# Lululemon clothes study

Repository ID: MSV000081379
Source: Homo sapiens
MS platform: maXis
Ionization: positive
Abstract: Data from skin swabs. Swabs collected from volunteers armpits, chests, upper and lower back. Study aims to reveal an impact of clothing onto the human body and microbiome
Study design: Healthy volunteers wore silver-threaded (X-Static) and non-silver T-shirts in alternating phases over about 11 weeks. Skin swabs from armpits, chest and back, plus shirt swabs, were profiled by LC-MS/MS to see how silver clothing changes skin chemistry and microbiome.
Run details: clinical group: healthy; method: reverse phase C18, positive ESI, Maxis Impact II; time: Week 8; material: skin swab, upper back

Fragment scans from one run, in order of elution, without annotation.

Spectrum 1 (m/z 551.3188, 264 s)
551.318 : 100
549.318 : 93
245.140 : 81
549.261 : 64
549.353 : 62
435.234 : 52
290.213 : 48
449.247 : 48
137.056 : 47
327.117 : 47
131.087 : 45
493.266 : 42
160.037 : 40
219.106 : 40

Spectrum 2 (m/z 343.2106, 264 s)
343.210 : 100
113.059 : 32
151.110 : 29
229.030 : 26
93.068 : 26
273.055 : 25
173.130 : 23
94.067 : 22
109.105 : 21
209.122 : 21
327.120 : 20
179.103 : 19
217.074 : 19
233.156 : 19

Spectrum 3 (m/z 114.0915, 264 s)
114.093 : 100

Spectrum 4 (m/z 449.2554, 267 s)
449.260 : 100
447.249 : 34
333.209 : 24
431.231 : 24
348.148 : 19
147.118 : 18
163.115 : 18
190.114 : 18
395.190 : 18
236.136 : 18
393.197 : 18
133.062 : 17
140.118 : 17
167.066 : 17

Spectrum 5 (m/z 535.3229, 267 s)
535.323 : 100
283.080 : 43
533.308 : 42
533.272 : 40
309.173 : 38
300.122 : 32
444.230 : 32
193.122 : 31
133.087 : 30
519.326 : 30
267.147 : 28
182.130 : 26
351.208 : 26
489.263 : 26

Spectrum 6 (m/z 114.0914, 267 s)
114.091 : 100
97.996 : 24

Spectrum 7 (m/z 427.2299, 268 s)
427.227 : 100
193.102 : 25
401.203 : 24
83.049 : 21
227.156 : 20
418.155 : 20
139.111 : 20
213.146 : 19
383.196 : 19
272.088 : 18
284.066 : 18
347.843 : 18
425.221 : 18
137.056 : 17

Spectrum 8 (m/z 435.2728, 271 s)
435.271 : 100
433.249 : 15
307.160 : 11
225.084 : 10
417.191 : 10
320.153 : 9
171.064 : 9
187.114 : 9
226.101 : 9
223.092 : 8
249.151 : 8
432.062 : 8
123.076 : 8
135.103 : 8

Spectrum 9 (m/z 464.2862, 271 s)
245.137 : 100
241.143 : 98
401.215 : 92
259.151 : 88
457.256 : 88
453.215 : 86
249.158 : 84
258.134 : 84
91.065 : 80
353.710 : 80
249.110 : 76
429.244 : 76
176.112 : 74
121.065 : 72

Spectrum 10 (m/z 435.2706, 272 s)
435.270 : 100
433.214 : 13
245.132 : 12
191.110 : 11
293.174 : 11
433.258 : 11
406.173 : 11
227.129 : 11
100.053 : 10
264.913 : 10
329.202 : 10
233.082 : 10
243.156 : 10
197.111 : 9

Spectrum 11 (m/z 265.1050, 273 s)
183.093 : 100
163.041 : 98
221.276 : 79
249.127 : 74
231.144 : 67
127.040 : 57
233.117 : 57
229.039 : 52
249.186 : 52
215.026 : 48
248.185 : 48
213.126 : 45
249.061 : 45
165.131 : 36

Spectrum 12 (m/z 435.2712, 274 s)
433.218 : 100
433.265 : 50
241.142 : 47
148.059 : 45
224.242 : 44
339.126 : 44
191.104 : 42
223.087 : 41
99.079 : 38
201.152 : 35
399.259 : 35
411.137 : 34
335.144 : 33
175.093 : 32

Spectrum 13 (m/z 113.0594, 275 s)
113.060 : 100
95.189 : 9

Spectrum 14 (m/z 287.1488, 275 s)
113.061 : 100
114.064 : 18
245.129 : 14
115.064 : 13
252.198 : 11
155.125 : 10
253.183 : 10
264.097 : 9
254.188 : 9
189.045 : 8
227.060 : 8
269.144 : 8
217.192 : 8
271.186 : 7

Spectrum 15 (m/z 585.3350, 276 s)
585.339 : 100
216.124 : 56
202.109 : 38
123.116 : 30
287.132 : 28
496.928 : 26
227.135 : 23
371.209 : 21
257.194 : 21
219.151 : 20
307.098 : 20
159.122 : 19
202.153 : 19
267.105 : 19

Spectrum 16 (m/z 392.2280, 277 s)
113.060 : 100
392.227 : 15
114.064 : 10
377.166 : 3
291.192 : 3
153.127 : 3
195.103 : 2
224.138 : 2
211.139 : 2
227.057 : 2
275.142 : 2
364.177 : 2
330.269 : 2
375.343 : 2

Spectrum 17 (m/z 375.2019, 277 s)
113.059 : 100
114.065 : 16
167.110 : 13
183.099 : 11
180.098 : 11
329.054 : 10
366.194 : 10
261.124 : 10
278.180 : 10
112.987 : 9
233.135 : 9
161.054 : 9
373.139 : 9
201.135 : 9

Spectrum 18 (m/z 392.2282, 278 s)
113.059 : 100
392.225 : 30
114.065 : 22
113.080 : 21
375.211 : 17
173.121 : 15
332.723 : 12
283.183 : 11
114.047 : 10
203.074 : 10
206.151 : 10
319.102 : 10
376.215 : 10
320.259 : 9

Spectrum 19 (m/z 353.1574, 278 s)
353.158 : 100
167.104 : 43
168.110 : 42
97.100 : 31
291.219 : 31
86.054 : 27
179.140 : 26
263.087 : 25
242.216 : 22
107.088 : 21
150.091 : 21
171.134 : 21
219.065 : 21
184.070 : 20

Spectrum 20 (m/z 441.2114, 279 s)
441.210 : 100
439.265 : 32
439.233 : 29
261.120 : 21
269.241 : 21
347.180 : 21
240.232 : 17
217.191 : 16
183.142 : 15
318.278 : 14
135.114 : 14
157.110 : 14
245.156 : 14
307.984 : 14

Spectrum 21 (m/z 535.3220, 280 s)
535.328 : 100
533.316 : 84
419.241 : 60
193.083 : 33
312.182 : 30
223.137 : 28
187.109 : 27
299.078 : 27
320.131 : 27
435.256 : 27
277.210 : 26
292.189 : 26
191.134 : 26
257.104 : 25

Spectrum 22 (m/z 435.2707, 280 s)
435.273 : 100
433.255 : 27
415.264 : 24
139.076 : 21
127.082 : 21
374.194 : 20
420.256 : 16
433.180 : 16
433.295 : 16
285.148 : 15
215.084 : 14
250.105 : 14
205.114 : 14
253.176 : 14

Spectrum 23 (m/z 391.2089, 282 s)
391.208 : 100
299.202 : 9
233.077 : 9
389.266 : 7
189.116 : 6
233.119 : 6
373.191 : 6
200.063 : 6
330.196 : 6
91.056 : 6
241.151 : 6
293.044 : 6
295.182 : 6
301.175 : 6

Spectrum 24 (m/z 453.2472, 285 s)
453.249 : 100
181.121 : 41
451.264 : 36
131.087 : 25
451.182 : 25
225.149 : 24
441.108 : 24
451.224 : 24
279.103 : 23
195.100 : 22
209.118 : 22
213.108 : 22
240.144 : 22
125.061 : 21

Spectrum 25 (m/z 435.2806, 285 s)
435.281 : 100
139.056 : 40
140.052 : 34
178.137 : 34
259.149 : 32
250.149 : 24
176.027 : 24
121.036 : 22
129.056 : 22
173.135 : 22
200.119 : 22
125.092 : 20
417.236 : 20
233.080 : 20

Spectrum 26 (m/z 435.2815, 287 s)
433.256 : 100
385.156 : 88
197.114 : 86
375.231 : 86
165.087 : 81
227.122 : 81
239.099 : 81
297.218 : 81
318.160 : 81
124.098 : 79
417.158 : 79
237.046 : 76
376.285 : 76
331.998 : 74

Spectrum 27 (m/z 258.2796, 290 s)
258.279 : 100
151.076 : 23
149.095 : 20
145.088 : 17
105.068 : 13
127.076 : 12
173.078 : 12
237.114 : 12
98.112 : 11
134.068 : 11
153.088 : 11
225.146 : 11
215.055 : 4

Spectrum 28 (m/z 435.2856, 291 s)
435.281 : 100
433.216 : 34
433.260 : 31
255.230 : 23
215.129 : 19
127.109 : 19
83.088 : 18
165.100 : 17
405.254 : 17
325.225 : 17
433.149 : 17
238.157 : 16
95.063 : 16
121.062 : 15

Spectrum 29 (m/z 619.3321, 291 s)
285.104 : 100
386.220 : 91
433.108 : 89
143.071 : 87
321.115 : 85
617.365 : 83
161.082 : 77
341.164 : 72
617.696 : 72
245.026 : 68
454.242 : 68
431.185 : 66
293.122 : 64
321.205 : 64

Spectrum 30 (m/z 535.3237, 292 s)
535.322 : 100
533.274 : 56
464.765 : 36
267.121 : 34
297.166 : 33
336.202 : 33
147.120 : 31
474.531 : 29
232.175 : 28
331.207 : 28
183.083 : 25
303.180 : 25
328.188 : 25
223.091 : 24

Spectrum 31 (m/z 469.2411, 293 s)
469.243 : 100
281.142 : 19
225.112 : 18
301.152 : 12
467.297 : 12
433.214 : 10
175.093 : 10
193.122 : 9
133.065 : 9
254.188 : 9
193.100 : 8
229.117 : 8
425.231 : 8
226.134 : 8

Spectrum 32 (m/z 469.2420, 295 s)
469.243 : 100
467.266 : 41
419.228 : 21
227.127 : 19
241.108 : 19
280.206 : 18
467.299 : 18
212.104 : 17
267.151 : 17
233.084 : 17
368.316 : 17
189.119 : 16
228.136 : 16
296.134 : 16

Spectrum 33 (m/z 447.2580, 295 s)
297.136 : 100
133.065 : 57
251.203 : 41
429.240 : 33
97.107 : 27
298.138 : 26
176.067 : 25
228.130 : 24
125.096 : 22
429.203 : 21
258.176 : 21
289.090 : 21
127.114 : 20
139.097 : 20

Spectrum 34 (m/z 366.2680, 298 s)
366.270 : 100
110.072 : 42
348.253 : 24
156.077 : 22
269.135 : 16
184.091 : 14
320.163 : 13
261.185 : 13
356.186 : 11
123.036 : 11
198.110 : 11
334.109 : 11
133.101 : 11
153.105 : 11

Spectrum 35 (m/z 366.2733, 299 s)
366.273 : 100
156.077 : 20
348.246 : 19
259.220 : 15
114.065 : 14
204.929 : 14
177.120 : 13
305.115 : 13
364.211 : 13
252.163 : 12
254.998 : 11
271.212 : 11
119.088 : 11
145.101 : 11

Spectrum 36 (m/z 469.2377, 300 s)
469.241 : 100
467.316 : 31
189.089 : 25
413.199 : 24
125.090 : 23
267.175 : 23
425.169 : 23
293.225 : 20
442.691 : 19
458.215 : 19
452.190 : 18
165.131 : 18
381.157 : 18
298.153 : 17

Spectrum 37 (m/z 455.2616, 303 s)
455.263 : 100
295.153 : 20
240.125 : 19
285.188 : 18
453.285 : 18
295.233 : 17
159.116 : 16
211.069 : 16
209.149 : 15
417.325 : 15
100.055 : 15
111.077 : 15
149.098 : 15
248.175 : 15

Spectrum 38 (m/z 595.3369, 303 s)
595.342 : 100
593.329 : 50
482.704 : 19
453.274 : 18
281.100 : 18
415.159 : 18
115.048 : 17
437.181 : 17
229.072 : 16
239.071 : 16
265.078 : 16
289.272 : 16
175.075 : 16
441.188 : 15

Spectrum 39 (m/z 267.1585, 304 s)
267.155 : 100
95.086 : 31
249.111 : 25
251.129 : 24
181.040 : 22
225.143 : 22
189.116 : 21
211.084 : 21
185.044 : 20
251.900 : 20
150.099 : 18
251.152 : 17
211.034 : 16
262.039 : 14

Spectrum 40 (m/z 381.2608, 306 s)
381.264 : 100
123.084 : 30
338.306 : 26
198.088 : 24
359.256 : 21
236.124 : 20
179.108 : 18
294.214 : 18
317.209 : 18
337.199 : 18
117.086 : 17
288.233 : 17
155.110 : 17
185.220 : 17

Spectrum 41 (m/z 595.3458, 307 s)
595.347 : 100
593.333 : 57
291.192 : 48
575.345 : 46
349.215 : 39
331.192 : 37
373.181 : 34
388.261 : 34
407.715 : 34
420.108 : 34
229.141 : 32
285.138 : 32
423.224 : 32
354.246 : 31

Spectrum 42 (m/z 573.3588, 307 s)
245.138 : 100
171.101 : 73
557.328 : 69
387.239 : 53
227.127 : 51
369.227 : 43
399.233 : 39
415.231 : 36
228.131 : 30
293.213 : 29
455.266 : 29
125.096 : 28
417.219 : 27
267.163 : 26

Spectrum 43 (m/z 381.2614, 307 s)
381.260 : 100
161.130 : 29
338.302 : 27
379.246 : 23
322.151 : 17
109.105 : 16
327.225 : 16
221.077 : 15
96.091 : 14
305.048 : 14
291.192 : 14
137.094 : 13
179.113 : 13
117.053 : 13

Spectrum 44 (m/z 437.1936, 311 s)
437.194 : 100
435.276 : 8
434.691 : 5
367.652 : 4
119.090 : 4
233.083 : 3
229.048 : 3
279.167 : 3
394.229 : 3
121.101 : 2
258.133 : 2
275.049 : 2
372.016 : 2
149.093 : 2

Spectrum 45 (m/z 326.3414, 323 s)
326.339 : 100
242.099 : 21
286.178 : 17
99.081 : 17
149.060 : 16
291.192 : 16
233.193 : 15
308.304 : 15
226.200 : 15
153.093 : 14
224.207 : 14
282.274 : 14
311.215 : 14
227.159 : 13

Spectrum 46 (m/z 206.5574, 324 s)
105.034 : 100
197.012 : 54
106.041 : 43
165.992 : 40
195.051 : 36
165.088 : 35
200.997 : 31
189.133 : 30
160.991 : 28
204.058 : 28
197.058 : 24
179.002 : 23
187.153 : 23
126.836 : 6

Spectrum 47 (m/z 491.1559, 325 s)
334.107 : 100
111.080 : 40
105.032 : 29
193.070 : 28
329.278 : 28
237.166 : 27
165.092 : 26
351.206 : 26
273.101 : 26
471.348 : 26
95.092 : 25
438.228 : 25
227.128 : 24
149.059 : 23

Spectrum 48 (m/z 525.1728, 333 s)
525.172 : 100
360.273 : 10
523.316 : 9
91.055 : 9
339.239 : 9
99.043 : 8
237.129 : 8
177.128 : 8
511.306 : 8
312.135 : 8
371.167 : 8
518.817 : 8
106.050 : 7
109.101 : 7

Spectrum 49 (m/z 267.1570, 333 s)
267.153 : 100
236.108 : 28
169.118 : 15
189.124 : 12

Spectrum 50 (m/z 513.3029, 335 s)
467.260 : 100
513.304 : 86
511.296 : 30
468.263 : 27
200.102 : 22
315.101 : 22
183.120 : 20
497.370 : 20
184.067 : 19
227.074 : 19
326.184 : 19
409.231 : 19
189.116 : 19
389.195 : 19

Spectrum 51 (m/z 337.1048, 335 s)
337.106 : 100
183.098 : 40
301.247 : 38
293.207 : 37
295.222 : 31
227.116 : 29
239.055 : 29
177.122 : 28
332.897 : 27
235.081 : 26
260.204 : 24
302.251 : 24
139.073 : 23
294.279 : 23

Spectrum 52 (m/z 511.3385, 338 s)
511.340 : 100
509.310 : 39
451.490 : 21
233.070 : 19
149.136 : 19
507.969 : 19
149.092 : 18
139.078 : 18
99.045 : 17
507.502 : 17
81.072 : 17
442.258 : 17
445.245 : 17
254.136 : 16

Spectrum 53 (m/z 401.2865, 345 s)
401.285 : 100
383.288 : 30
142.084 : 28
163.067 : 26
325.236 : 26
229.190 : 26
207.205 : 23
313.193 : 23
109.103 : 22
293.204 : 22
323.081 : 22
171.139 : 21
181.070 : 21
183.104 : 21

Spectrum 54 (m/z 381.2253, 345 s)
381.225 : 100
133.087 : 18
154.055 : 17
375.227 : 16
296.213 : 15
364.165 : 14
282.277 : 13
189.056 : 12
365.238 : 12
379.285 : 11
333.207 : 9
357.120 : 9
379.215 : 9
106.050 : 9

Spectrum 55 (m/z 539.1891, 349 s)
539.195 : 100
537.345 : 37
537.293 : 34
225.096 : 33
185.125 : 29
465.293 : 29
525.270 : 29
123.040 : 28
227.114 : 27
272.173 : 27
281.197 : 27
409.103 : 26
127.109 : 25
266.129 : 25

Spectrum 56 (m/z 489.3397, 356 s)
489.343 : 100
204.132 : 20
227.121 : 20
113.059 : 19
312.228 : 19
199.087 : 18
273.039 : 17
469.375 : 17
225.084 : 16
409.306 : 16
191.146 : 15
221.184 : 15
247.138 : 15
151.113 : 15

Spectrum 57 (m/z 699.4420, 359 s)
699.445 : 100
697.417 : 27
494.319 : 14
512.348 : 14
681.433 : 13
697.741 : 13
123.118 : 12
696.409 : 12
279.167 : 12
385.254 : 12
221.163 : 11
681.393 : 11
320.146 : 11
583.347 : 11

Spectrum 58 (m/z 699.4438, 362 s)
699.445 : 100
697.397 : 36
697.415 : 33
383.161 : 22
164.073 : 20
494.284 : 20
199.109 : 18
235.137 : 18
679.412 : 18
696.417 : 18
697.488 : 18
233.086 : 17
667.420 : 17
696.815 : 17

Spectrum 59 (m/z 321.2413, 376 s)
321.240 : 100
293.136 : 26
229.193 : 26
313.140 : 25
239.130 : 24
304.190 : 24
109.109 : 21
291.135 : 21
95.092 : 20
231.872 : 19
241.195 : 19
303.267 : 17
159.096 : 17
211.064 : 17

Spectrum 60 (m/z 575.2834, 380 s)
575.283 : 100
455.335 : 39
573.340 : 36
496.386 : 30
451.289 : 28
573.386 : 23
201.161 : 21
409.281 : 20
415.233 : 20
116.112 : 20
519.295 : 20
189.111 : 19
215.055 : 19
99.121 : 19
